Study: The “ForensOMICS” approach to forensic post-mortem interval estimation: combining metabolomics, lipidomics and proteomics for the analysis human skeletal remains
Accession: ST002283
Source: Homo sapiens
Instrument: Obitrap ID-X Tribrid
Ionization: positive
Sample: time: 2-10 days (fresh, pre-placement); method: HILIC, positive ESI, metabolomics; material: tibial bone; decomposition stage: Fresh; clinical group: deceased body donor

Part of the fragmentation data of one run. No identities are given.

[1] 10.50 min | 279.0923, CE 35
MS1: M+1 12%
[60.7435,57.42%];
[98.3856,56.49%];
[110.5097,54.10%];
[113.0887,57.62%];
[173.4581,100.00%];
[173.4655,61.47%];
[176.1641,61.23%];
[236.3705,54.35%];
[246.5778,65.33%];
[259.5678,62.84%]

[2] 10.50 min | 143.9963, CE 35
[61.6472,71.92%];
[76.7001,64.40%];
[77.0862,66.70%];
[84.4413,67.68%];
[87.4518,66.65%];
[92.7605,69.58%];
[98.0959,100.00%];
[108.9889,76.22%]

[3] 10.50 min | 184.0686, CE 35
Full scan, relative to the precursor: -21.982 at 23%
[52.7520,39.01%];
[58.0649,48.34%];
[59.4175,42.43%];
[65.1417,40.77%];
[147.3331,38.94%];
[147.3407,40.67%];
[147.3506,72.95%];
[147.3609,65.48%];
[147.3699,53.66%];
[173.4579,100.00%]

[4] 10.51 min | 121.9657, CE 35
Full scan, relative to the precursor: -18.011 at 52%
[57.9487,55.18%];
[89.0186,52.78%];
[93.0567,100.00%]

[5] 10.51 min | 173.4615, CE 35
[57.3161,56.10%];
[59.4157,44.02%];
[75.4153,44.48%];
[147.3429,68.90%];
[147.3513,100.00%];
[147.3621,83.98%];
[147.3709,72.46%];
[147.3801,66.99%];
[147.3892,53.56%];
[173.4608,91.41%]

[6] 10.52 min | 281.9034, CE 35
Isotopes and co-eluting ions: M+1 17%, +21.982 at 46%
[67.0610,45.31%];
[90.9760,100.00%];
[134.8452,42.26%];
[184.0554,45.87%]

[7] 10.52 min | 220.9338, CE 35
[62.5884,23.17%];
[65.2188,23.45%];
[87.4011,26.25%];
[90.9760,100.00%];
[95.3240,22.97%];
[96.0995,22.45%];
[106.5296,21.98%];
[173.4558,39.84%];
[173.4642,52.78%];
[188.8509,23.11%]

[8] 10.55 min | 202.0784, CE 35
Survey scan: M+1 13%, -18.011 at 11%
[68.9652,3.65%];
[198.0946,3.09%];
[202.0767,100.00%]

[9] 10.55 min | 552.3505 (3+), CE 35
[173.4590,100.00%];
[182.7938,38.62%];
[194.5577,43.19%];
[220.3793,31.84%];
[243.6321,37.06%];
[394.9504,37.72%];
[497.6605,39.45%];
[537.5522,42.70%];
[1105.9366,43.16%];
[1568.5570,50.20%]

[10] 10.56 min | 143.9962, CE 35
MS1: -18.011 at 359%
[52.8788,57.76%];
[59.3978,69.87%];
[59.3996,64.70%];
[60.3252,51.12%];
[87.8507,60.60%];
[98.0958,100.00%];
[116.9710,72.66%];
[135.4735,56.20%]

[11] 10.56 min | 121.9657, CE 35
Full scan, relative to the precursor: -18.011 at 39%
[51.9035,85.99%];
[57.8953,100.00%];
[59.0204,82.39%]

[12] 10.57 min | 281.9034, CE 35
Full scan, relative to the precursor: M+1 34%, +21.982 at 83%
[90.9760,100.00%];
[217.1514,54.74%];
[224.2453,60.74%];
[264.9632,49.32%]

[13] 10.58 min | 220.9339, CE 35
[64.3558,14.97%];
[69.2774,15.03%];
[75.3111,16.47%];
[86.8371,16.72%];
[90.9762,72.80%];
[109.5994,14.94%];
[118.7574,14.99%];
[167.4281,14.88%];
[173.4596,100.00%];
[173.4674,25.61%]

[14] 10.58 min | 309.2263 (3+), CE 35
[173.4579,100.00%];
[173.4669,24.34%];
[173.9666,14.90%];
[235.8493,15.08%];
[236.2771,14.05%];
[332.9885,16.00%];
[350.4561,14.32%];
[554.5416,14.00%];
[625.7432,16.28%];
[910.3262,18.33%]

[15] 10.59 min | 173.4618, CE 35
[60.0557,38.77%];
[60.6089,35.57%];
[62.5275,34.52%];
[70.9541,35.38%];
[84.8052,32.59%];
[93.6942,32.25%];
[127.3009,32.42%];
[127.3072,31.35%];
[154.4417,31.25%];
[173.4579,100.00%]

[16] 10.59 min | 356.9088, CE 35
[70.0648,71.04%];
[75.9519,34.03%];
[90.9762,100.00%];
[108.0588,39.09%];
[131.8488,33.25%];
[136.0962,31.47%];
[184.1181,34.81%];
[220.9328,79.98%]

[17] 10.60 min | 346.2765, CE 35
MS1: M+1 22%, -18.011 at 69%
[75.0257,65.87%];
[90.9762,27.42%];
[93.0361,100.00%];
[115.1181,24.43%];
[117.0723,60.45%];
[179.7785,23.24%];
[304.2287,83.54%]

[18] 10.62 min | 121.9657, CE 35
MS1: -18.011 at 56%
[58.5804,90.29%];
[63.2617,94.39%];
[64.3314,100.00%];
[89.8151,85.67%];
[117.9033,90.15%];
[120.4429,93.40%]

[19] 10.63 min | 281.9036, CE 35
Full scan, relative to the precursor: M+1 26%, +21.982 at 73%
[90.9763,100.00%];
[100.8570,58.59%];
[131.0922,54.69%]

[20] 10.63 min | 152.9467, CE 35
[89.9855,62.65%];
[110.2809,58.40%];
[132.5876,51.42%];
[142.5916,55.52%];
[147.3357,77.05%];
[147.3444,79.98%];
[147.3539,88.87%];
[147.3623,100.00%];
[147.3716,92.09%];
[147.3815,57.08%]

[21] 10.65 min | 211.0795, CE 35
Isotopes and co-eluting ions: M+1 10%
[84.9261,42.46%];
[100.0719,37.28%];
[101.0925,38.13%];
[211.0794,100.00%]

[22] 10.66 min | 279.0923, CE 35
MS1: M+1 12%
[98.9034,96.78%];
[116.8685,96.97%];
[183.8972,100.00%];
[213.2392,98.88%]

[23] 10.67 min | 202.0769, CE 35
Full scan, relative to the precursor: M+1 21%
[64.9162,3.01%];
[105.0953,2.69%];
[202.0768,100.00%]

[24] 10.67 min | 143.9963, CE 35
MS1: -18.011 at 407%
[98.0961,100.00%];
[106.9315,55.62%];
[114.0704,57.23%]

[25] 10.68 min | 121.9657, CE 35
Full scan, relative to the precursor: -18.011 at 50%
[93.0568,100.00%];
[99.8665,89.50%];
[117.8992,96.67%]

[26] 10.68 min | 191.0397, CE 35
[58.0649,63.13%];
[76.0352,25.24%];
[118.0706,28.91%];
[134.9738,23.84%];
[177.9156,23.08%];
[191.0394,100.00%]

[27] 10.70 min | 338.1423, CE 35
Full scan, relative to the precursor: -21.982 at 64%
[62.0143,8.59%];
[142.9255,8.72%];
[212.0223,9.17%];
[304.2743,10.02%];
[338.1422,100.00%]

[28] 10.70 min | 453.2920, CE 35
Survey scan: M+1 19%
[70.0647,22.13%];
[106.9659,10.33%];
[159.8731,9.65%];
[190.8986,9.72%];
[211.1553,12.89%];
[268.1752,16.85%];
[339.2139,11.26%];
[393.7943,10.43%];
[402.0528,10.02%];
[453.2921,100.00%]

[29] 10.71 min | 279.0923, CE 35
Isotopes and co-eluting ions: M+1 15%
[67.7569,30.27%];
[72.1733,27.78%];
[83.7981,29.64%];
[98.8808,33.18%];
[130.9554,31.27%];
[146.4159,28.83%];
[157.7746,27.78%];
[165.5003,29.27%];
[166.8552,28.30%];
[173.4610,100.00%]

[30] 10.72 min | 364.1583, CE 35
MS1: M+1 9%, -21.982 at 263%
[61.9085,7.08%];
[174.1544,7.33%];
[175.9302,9.14%];
[353.3616,11.10%];
[364.1582,100.00%]

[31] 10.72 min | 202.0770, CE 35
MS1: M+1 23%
[70.0646,10.10%];
[86.0767,2.82%];
[89.1177,3.33%];
[143.1176,4.28%];
[178.2313,3.65%];
[202.0768,100.00%]

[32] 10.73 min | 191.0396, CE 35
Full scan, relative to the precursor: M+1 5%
[58.0649,31.59%];
[59.9738,26.54%];
[68.0710,29.83%];
[91.0327,25.17%];
[97.0047,26.10%];
[173.0294,31.05%];
[191.0397,100.00%]

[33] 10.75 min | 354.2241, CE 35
[70.0647,70.36%];
[87.0436,64.94%];
[97.8711,39.82%];
[103.0748,64.65%];
[127.0868,34.57%];
[138.8178,39.45%];
[202.9439,36.28%];
[255.0405,38.87%];
[277.8720,42.46%];
[354.2234,100.00%]

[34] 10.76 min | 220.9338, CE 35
[66.3492,24.88%];
[90.9762,100.00%];
[98.7183,23.61%];
[131.0689,22.72%];
[135.6811,23.71%];
[173.4590,99.71%];
[210.8178,27.56%]

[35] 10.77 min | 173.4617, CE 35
[58.8986,44.80%];
[80.4955,47.36%];
[145.3058,52.93%];
[147.3409,57.03%];
[147.3502,98.68%];
[147.3593,100.00%];
[147.3688,62.06%];
[147.3769,71.73%];
[147.3857,43.55%];
[173.4622,89.40%]

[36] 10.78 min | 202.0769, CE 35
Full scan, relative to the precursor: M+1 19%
[58.0647,4.43%];
[66.9413,3.29%];
[72.0803,5.30%];
[91.0263,3.70%];
[104.1326,3.66%];
[115.9656,3.35%];
[148.1432,3.53%];
[202.0767,100.00%]

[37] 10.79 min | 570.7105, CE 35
[116.0102,87.74%];
[192.9009,100.00%];
[354.3806,93.36%];
[518.3304,93.31%];
[532.6945,91.99%]

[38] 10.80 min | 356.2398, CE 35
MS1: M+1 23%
[66.9878,12.98%];
[70.0647,12.44%];
[90.9760,18.15%];
[141.1012,18.19%];
[284.3182,12.61%];
[324.3405,13.68%];
[331.0990,11.15%];
[356.2397,100.00%]

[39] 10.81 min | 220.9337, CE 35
[72.6270,24.50%];
[90.9760,93.85%];
[99.8333,27.51%];
[109.3385,30.74%];
[115.0671,25.10%];
[117.4893,25.63%];
[173.4579,100.00%];
[173.4667,52.34%]

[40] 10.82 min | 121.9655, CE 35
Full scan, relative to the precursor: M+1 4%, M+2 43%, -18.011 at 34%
[51.0466,75.08%];
[73.0894,65.99%];
[80.0490,100.00%]

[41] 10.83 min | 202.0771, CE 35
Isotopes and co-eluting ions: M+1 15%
[72.0804,8.65%];
[111.8710,3.06%];
[114.1018,2.62%];
[202.0768,100.00%]

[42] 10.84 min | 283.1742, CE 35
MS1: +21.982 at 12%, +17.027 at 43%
[70.0648,100.00%];
[145.1299,65.87%];
[193.1623,72.31%];
[196.1438,71.19%]

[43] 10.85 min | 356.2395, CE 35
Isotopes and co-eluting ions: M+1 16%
[70.0648,22.94%];
[90.9761,36.55%];
[128.1438,20.00%];
[129.1019,28.39%];
[211.0229,17.46%];
[246.2401,16.87%];
[321.0111,18.10%];
[356.2395,100.00%]

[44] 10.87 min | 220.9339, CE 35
[68.6615,29.83%];
[79.7981,31.45%];
[90.9761,100.00%];
[98.2006,27.34%];
[103.9199,27.12%];
[107.9719,24.93%];
[146.2721,32.06%];
[173.4565,44.53%];
[173.4651,56.10%];
[195.3473,31.13%]

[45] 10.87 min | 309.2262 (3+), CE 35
[147.3575,84.33%];
[147.3663,64.60%];
[147.3753,49.05%];
[173.4606,100.00%];
[257.8758,69.38%];
[285.8689,48.75%];
[303.0870,55.52%];
[670.3544,55.81%];
[794.7993,47.80%];
[906.0552,49.73%]

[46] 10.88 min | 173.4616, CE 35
[64.4388,29.74%];
[67.4181,31.05%];
[163.8409,29.81%];
[173.4612,100.00%]

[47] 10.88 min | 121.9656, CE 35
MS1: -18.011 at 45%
[61.9125,79.96%];
[101.1311,100.00%]

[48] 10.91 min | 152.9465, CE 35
[51.6885,95.95%];
[61.1777,96.99%];
[61.7345,100.00%];
[97.5260,97.25%];
[101.0623,98.18%];
[103.3163,95.49%]

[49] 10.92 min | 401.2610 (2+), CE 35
[89.0592,16.28%];
[132.7117,12.05%];
[133.0855,15.77%];
[173.4552,53.91%];
[173.4646,100.00%];
[181.9276,13.39%];
[401.2608,33.35%];
[445.3708,17.90%];
[565.6866,17.27%];
[782.8203,17.85%]

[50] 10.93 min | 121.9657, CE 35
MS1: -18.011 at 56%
[53.8877,81.59%];
[63.4938,100.00%]

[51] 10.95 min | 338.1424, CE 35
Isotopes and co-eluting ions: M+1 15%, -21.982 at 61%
[93.9441,10.56%];
[95.9850,9.38%];
[210.0832,9.05%];
[252.8097,8.25%];
[301.8268,8.70%];
[338.1425,100.00%]

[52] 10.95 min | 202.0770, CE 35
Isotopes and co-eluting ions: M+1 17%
[58.0647,4.14%];
[67.0106,3.41%];
[102.0910,3.67%];
[111.0668,3.66%];
[132.0295,3.90%];
[202.0768,100.00%]

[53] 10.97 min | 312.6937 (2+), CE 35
[84.0803,50.15%];
[129.1013,85.89%];
[145.8625,43.99%];
[147.3416,50.29%];
[147.3507,74.12%];
[147.3607,69.97%];
[147.3708,53.27%];
[147.3800,43.36%];
[173.4608,100.00%];
[186.1228,54.39%]

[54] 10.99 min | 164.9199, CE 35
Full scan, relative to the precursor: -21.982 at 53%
[57.7458,36.45%];
[59.3836,40.26%];
[71.3222,36.55%];
[105.6802,46.04%];
[132.6532,37.26%];
[147.3375,38.04%];
[147.3549,79.35%];
[147.3645,100.00%];
[147.3726,57.62%];
[147.3830,48.66%]

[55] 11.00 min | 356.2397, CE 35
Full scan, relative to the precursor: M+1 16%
[70.0647,41.43%];
[70.9128,15.39%];
[72.0804,15.08%];
[90.9762,22.63%];
[108.9250,17.08%];
[114.1018,19.42%];
[140.0818,17.42%];
[211.1544,21.36%];
[223.9796,17.20%];
[356.2399,100.00%]

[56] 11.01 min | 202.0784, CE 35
[108.0019,3.82%];
[110.8816,3.57%];
[128.8695,3.50%];
[202.0769,100.00%]

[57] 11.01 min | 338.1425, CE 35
[62.9901,37.35%];
[72.0394,36.11%];
[87.8764,42.82%];
[158.9427,35.30%];
[183.0125,37.79%];
[223.2091,39.21%];
[240.0693,35.72%];
[338.1422,100.00%]

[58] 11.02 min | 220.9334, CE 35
[58.0648,26.07%];
[62.6714,20.34%];
[76.2313,20.48%];
[82.3526,20.20%];
[90.9761,100.00%];
[91.3418,19.71%];
[135.6366,22.36%];
[157.4281,18.02%];
[173.4549,42.63%];
[173.4642,92.43%]

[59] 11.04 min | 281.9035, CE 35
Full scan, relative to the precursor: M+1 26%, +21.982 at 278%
[59.3264,12.94%];
[67.5547,14.18%];
[70.1983,12.73%];
[74.1698,13.76%];
[81.3789,13.51%];
[90.9762,28.37%];
[99.2741,13.73%];
[110.1584,15.22%];
[155.3569,15.44%];
[173.4605,100.00%]

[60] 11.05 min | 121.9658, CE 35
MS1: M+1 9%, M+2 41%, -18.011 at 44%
[62.0875,73.65%];
[93.0566,100.00%]

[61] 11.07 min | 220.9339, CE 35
[58.0648,90.82%];
[59.0726,39.50%];
[63.9478,25.10%];
[90.9762,100.00%];
[118.0405,32.84%]

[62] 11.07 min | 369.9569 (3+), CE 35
[121.0641,36.18%];
[165.0903,33.15%];
[173.4552,37.21%];
[173.4651,50.15%];
[227.1269,100.00%];
[323.9505,95.21%];
[328.8342,16.54%];
[384.0500,15.97%];
[595.1040,16.13%];
[916.8987,16.66%]

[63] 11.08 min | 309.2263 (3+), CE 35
[173.4559,71.39%];
[173.4648,100.00%];
[187.5217,37.23%];
[210.0255,37.33%];
[231.7593,38.31%];
[253.2064,39.01%];
[315.6485,39.40%];
[329.9109,44.29%];
[397.3085,42.11%];
[515.7566,41.65%]

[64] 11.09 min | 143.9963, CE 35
[63.9175,51.07%];
[69.0525,53.56%];
[98.0958,52.54%];
[100.0230,47.71%];
[116.9714,100.00%];
[135.0187,54.54%]

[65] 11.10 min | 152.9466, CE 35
[62.7326,46.41%];
[108.0434,56.25%];
[113.0328,52.59%];
[141.7020,45.90%];
[147.3341,49.27%];
[147.3433,46.48%];
[147.3538,100.00%];
[147.3628,79.98%];
[147.3727,73.97%];
[147.3823,46.24%]

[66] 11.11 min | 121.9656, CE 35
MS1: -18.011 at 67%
[82.0398,74.55%];
[93.0569,84.93%];
[94.0647,100.00%]

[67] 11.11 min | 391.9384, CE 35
[138.1405,71.34%];
[149.0225,100.00%];
[213.1623,65.38%];
[374.0024,75.15%]

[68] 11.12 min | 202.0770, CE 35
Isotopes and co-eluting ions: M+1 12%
[87.7967,2.86%];
[102.6828,2.92%];
[104.3999,3.04%];
[117.7490,2.87%];
[155.6918,3.12%];
[173.4629,12.49%];
[202.0769,100.00%]

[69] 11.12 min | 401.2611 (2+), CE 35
[89.0592,26.32%];
[110.1076,25.85%];
[145.9961,28.42%];
[147.7733,30.47%];
[154.1283,34.08%];
[173.4589,100.00%];
[199.8179,33.96%];
[219.2243,34.40%];
[264.5697,29.83%];
[401.2611,73.78%]

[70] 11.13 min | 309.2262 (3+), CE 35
[173.4587,100.00%];
[213.4357,46.51%];
[216.5067,53.22%];
[247.4721,47.27%];
[333.7922,50.83%];
[335.4690,48.83%];
[441.6861,49.58%];
[443.1089,53.71%];
[458.0427,59.77%];
[483.4993,46.17%]

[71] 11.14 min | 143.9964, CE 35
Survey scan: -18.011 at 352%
[56.9974,43.95%];
[72.0467,41.53%];
[84.9592,67.14%];
[92.0629,45.68%];
[98.0958,100.00%]

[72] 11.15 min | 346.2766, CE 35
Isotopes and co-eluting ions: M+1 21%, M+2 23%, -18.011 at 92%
[68.0342,33.40%];
[75.0256,95.75%];
[87.0431,34.84%];
[93.0361,91.11%];
[117.0724,68.36%];
[190.0954,31.18%];
[245.2100,30.35%];
[278.1654,34.52%];
[304.2293,100.00%];
[308.2437,31.71%]

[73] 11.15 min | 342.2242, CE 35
[70.0647,72.41%];
[87.0436,43.38%];
[139.0100,31.74%];
[155.0813,32.69%];
[173.0238,31.52%];
[187.9053,33.11%];
[303.7572,36.57%];
[325.7141,37.28%];
[342.2235,100.00%]

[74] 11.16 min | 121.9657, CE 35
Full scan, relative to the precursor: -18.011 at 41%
[51.9830,76.24%];
[70.9479,73.03%];
[93.0569,99.41%];
[94.0645,100.00%]

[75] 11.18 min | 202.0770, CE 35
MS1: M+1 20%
[60.9801,2.74%];
[158.1795,2.81%];
[190.1617,2.92%];
[202.0769,100.00%]

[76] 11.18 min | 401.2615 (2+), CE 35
[147.3520,64.01%];
[147.3607,100.00%];
[147.3703,52.54%];
[147.3788,60.84%];
[173.4609,76.71%];
[202.0302,42.43%];
[235.9844,41.82%];
[299.0221,44.31%];
[368.2887,42.72%];
[401.2607,47.12%]

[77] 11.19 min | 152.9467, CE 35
[52.4065,67.82%];
[52.8823,79.54%];
[57.6209,71.19%];
[82.6636,67.68%];
[88.2661,71.34%];
[93.2202,81.45%];
[108.0440,100.00%]

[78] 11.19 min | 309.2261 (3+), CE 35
[129.2270,47.66%];
[130.5215,45.75%];
[147.3446,69.34%];
[147.3536,93.95%];
[147.3643,100.00%];
[147.3719,68.51%];
[147.3828,46.14%];
[173.4568,59.38%];
[173.4638,79.83%];
[218.7744,55.37%]

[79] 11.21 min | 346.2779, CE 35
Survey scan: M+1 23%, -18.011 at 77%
[75.0256,83.64%];
[93.0361,92.97%];
[101.8516,31.69%];
[117.0724,51.03%];
[126.8790,29.98%];
[127.9409,27.54%];
[128.1284,25.76%];
[148.0972,26.51%];
[271.8135,29.81%];
[304.2291,100.00%]

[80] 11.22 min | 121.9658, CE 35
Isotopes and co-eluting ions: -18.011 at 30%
[66.0215,78.48%];
[93.0569,100.00%]

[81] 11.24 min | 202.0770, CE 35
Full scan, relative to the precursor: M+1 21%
[152.0782,3.55%];
[186.8165,3.41%];
[191.1520,3.02%];
[202.0767,100.00%]

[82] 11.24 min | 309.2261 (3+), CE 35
[107.0971,21.81%];
[119.9389,19.85%];
[140.0206,24.83%];
[173.4546,57.32%];
[173.4651,100.00%];
[196.6798,31.52%];
[456.4581,38.84%];
[597.5372,32.28%];
[626.0059,34.96%];
[797.4976,33.52%]

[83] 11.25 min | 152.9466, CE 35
[84.1758,44.21%];
[108.0439,63.62%];
[114.7491,40.01%];
[120.9945,39.99%];
[123.1872,42.14%];
[147.3397,65.87%];
[147.3496,74.76%];
[147.3585,100.00%];
[147.3685,50.68%];
[147.3781,41.87%]

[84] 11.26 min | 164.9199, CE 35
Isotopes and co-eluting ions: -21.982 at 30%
[66.5549,35.74%];
[77.0423,36.28%];
[98.2300,35.08%];
[137.0088,38.40%];
[147.3411,34.45%];
[147.3486,54.79%];
[147.3578,100.00%];
[147.3682,59.62%];
[147.3766,54.35%];
[147.3948,36.94%]

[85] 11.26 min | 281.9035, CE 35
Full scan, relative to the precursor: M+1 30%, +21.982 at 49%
[90.9761,100.00%];
[104.0851,49.54%];
[170.0536,54.44%];
[197.8867,47.88%];
[242.2910,55.76%]

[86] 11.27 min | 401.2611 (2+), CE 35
[89.0592,20.80%];
[133.0849,18.38%];
[173.4537,27.95%];
[173.4633,100.00%];
[221.1384,18.59%];
[244.3344,19.54%];
[266.8302,19.09%];
[401.2625,19.06%];
[435.5836,20.62%];
[564.4227,21.83%]

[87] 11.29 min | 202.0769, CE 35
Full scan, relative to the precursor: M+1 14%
[64.0071,3.20%];
[128.9369,3.23%];
[134.9201,3.72%];
[152.8701,3.27%];
[166.8733,3.24%];
[171.1491,3.57%];
[202.0769,100.00%]

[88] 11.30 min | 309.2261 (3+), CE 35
[147.3443,57.52%];
[147.3537,71.00%];
[147.3627,61.13%];
[147.3719,56.64%];
[147.3800,45.29%];
[173.4618,100.00%];
[360.4904,39.23%];
[366.9957,36.45%];
[388.3573,41.11%];
[419.2145,39.48%]

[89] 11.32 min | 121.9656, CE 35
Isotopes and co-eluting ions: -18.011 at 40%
[80.0491,93.44%];
[80.9464,69.37%];
[94.0647,100.00%]

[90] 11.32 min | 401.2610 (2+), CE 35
[89.0593,14.18%];
[124.1104,10.68%];
[131.3479,11.41%];
[136.4599,12.60%];
[147.7096,14.14%];
[173.4590,100.00%];
[325.9751,17.24%];
[355.1526,17.83%];
[507.5048,16.25%];
[547.3286,17.48%]

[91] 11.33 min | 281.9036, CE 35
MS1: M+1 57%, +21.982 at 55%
[90.9760,100.00%];
[262.7285,68.35%];
[270.1885,69.90%]

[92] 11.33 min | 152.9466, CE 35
[54.3866,93.26%];
[73.2639,100.00%];
[79.2886,93.70%];
[94.9346,87.16%];
[108.0442,81.01%];
[116.9897,83.79%]

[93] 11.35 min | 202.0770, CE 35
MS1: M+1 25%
[96.9184,3.32%];
[161.1986,3.47%];
[200.1066,3.02%];
[202.0769,100.00%]

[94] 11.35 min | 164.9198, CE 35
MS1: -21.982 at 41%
[70.0056,98.00%];
[77.9620,100.00%];
[89.0089,97.80%];
[153.0440,95.36%]

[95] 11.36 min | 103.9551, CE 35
[58.0648,80.76%];
[60.0803,54.83%];
[62.9287,100.00%];
[70.0722,39.53%];
[99.0916,50.24%]

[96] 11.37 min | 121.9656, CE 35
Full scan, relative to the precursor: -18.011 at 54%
[51.9370,86.51%];
[54.0310,100.00%];
[93.0568,95.69%];
[107.1105,92.71%]

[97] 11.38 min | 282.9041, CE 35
[82.0756,48.66%];
[89.0592,100.00%];
[125.0750,54.54%];
[131.1013,61.52%];
[156.0525,54.25%];
[163.0791,45.58%];
[169.1146,55.86%]

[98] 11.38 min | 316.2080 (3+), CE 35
[147.3447,20.85%];
[147.3549,32.59%];
[147.3646,30.57%];
[173.4595,39.01%];
[248.8985,21.23%];
[257.1584,20.39%];
[316.2080,100.00%];
[332.2272,20.83%];
[392.9566,19.76%];
[633.2315,21.03%]

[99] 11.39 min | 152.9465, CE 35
[51.2055,79.98%];
[60.4312,88.87%];
[63.3505,90.92%];
[70.0947,80.13%];
[80.2850,93.26%];
[88.2673,100.00%];
[88.8444,73.58%];
[116.4807,84.52%];
[126.5090,81.59%];
[127.2361,77.59%]

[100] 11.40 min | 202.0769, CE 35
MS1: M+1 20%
[67.9033,3.56%];
[80.1056,3.70%];
[135.8538,4.92%];
[148.8558,3.26%];
[202.0769,100.00%]

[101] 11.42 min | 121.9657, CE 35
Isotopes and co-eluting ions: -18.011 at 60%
[52.0250,75.00%];
[80.0492,84.61%];
[87.0700,72.05%];
[93.0565,100.00%];
[94.0647,97.64%]

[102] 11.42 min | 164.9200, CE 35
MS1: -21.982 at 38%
[57.0678,100.00%];
[60.0442,76.37%];
[147.1608,92.43%];
[164.9194,84.52%]

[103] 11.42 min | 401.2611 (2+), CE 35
[89.0592,41.14%];
[147.3421,41.14%];
[147.3511,68.85%];
[147.3607,100.00%];
[173.4635,60.35%];
[295.4454,44.43%];
[415.9259,41.89%];
[453.4128,42.48%];
[604.5388,52.44%];
[744.5020,46.48%]

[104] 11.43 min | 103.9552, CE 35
[58.0648,100.00%];
[60.0805,45.12%];
[62.9287,69.82%];
[63.9750,33.72%];
[81.0411,40.01%]

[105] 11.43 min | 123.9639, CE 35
[75.0873,83.51%];
[80.0493,93.32%];
[82.8908,78.16%];
[93.1089,100.00%]

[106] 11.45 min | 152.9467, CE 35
[108.0438,100.00%];
[117.1402,55.71%];
[146.9270,58.64%]

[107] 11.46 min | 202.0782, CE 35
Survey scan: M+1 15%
[72.8767,3.57%];
[108.9346,3.38%];
[125.8648,4.20%];
[171.8024,3.59%];
[202.0769,100.00%]

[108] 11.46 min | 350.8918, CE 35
[104.1015,100.00%];
[128.9703,93.85%];
[154.9915,77.69%];
[232.1550,96.58%];
[285.2543,99.02%]

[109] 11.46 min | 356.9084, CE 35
[84.0430,24.51%];
[90.9761,100.00%];
[142.0282,19.60%];
[188.0753,19.80%];
[202.0301,20.84%];
[218.1935,22.96%];
[220.9336,54.25%];
[319.9408,23.34%];
[334.2652,17.21%]

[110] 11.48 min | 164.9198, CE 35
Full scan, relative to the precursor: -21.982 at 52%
[50.9233,86.03%];
[54.9868,87.89%];
[72.0397,99.53%];
[145.1410,100.00%];
[148.8522,91.68%]

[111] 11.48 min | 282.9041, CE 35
[89.0594,100.00%];
[123.0311,63.92%];
[147.9212,61.77%];
[225.1638,63.77%]

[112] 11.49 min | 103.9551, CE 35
[58.0647,100.00%];
[60.0803,37.06%];
[62.9286,68.70%];
[77.0614,37.21%]

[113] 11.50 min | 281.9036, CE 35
[71.9920,52.25%];
[90.9762,100.00%];
[127.9370,49.24%]

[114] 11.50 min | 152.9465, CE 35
[60.9973,81.25%];
[80.0349,80.62%];
[108.0435,100.00%];
[126.0994,87.65%];
[126.1049,91.94%];
[130.8275,92.09%]

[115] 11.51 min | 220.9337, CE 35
[59.0705,16.49%];
[59.0726,22.51%];
[81.8935,15.64%];
[82.0259,14.77%];
[90.9761,100.00%];
[178.8943,14.84%]

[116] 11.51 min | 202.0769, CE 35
[57.4185,3.50%];
[59.4139,3.06%];
[61.3368,3.40%];
[104.8699,3.23%];
[108.7647,3.37%];
[137.3205,3.20%];
[147.5983,3.47%];
[170.0974,3.15%];
[173.4630,10.60%];
[202.0767,100.00%]

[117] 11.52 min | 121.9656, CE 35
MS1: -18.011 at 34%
[60.0841,73.92%];
[60.0861,79.60%];
[71.0779,77.48%];
[74.9325,68.08%];
[80.0492,100.00%];
[82.8907,83.08%];
[92.0776,65.09%]

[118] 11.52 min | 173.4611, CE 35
[52.7851,13.48%];
[53.0014,13.98%];
[59.2899,14.60%];
[67.8406,13.54%];
[87.9535,13.42%];
[91.5270,15.21%];
[102.2241,14.28%];
[114.3611,15.19%];
[173.4608,100.00%]
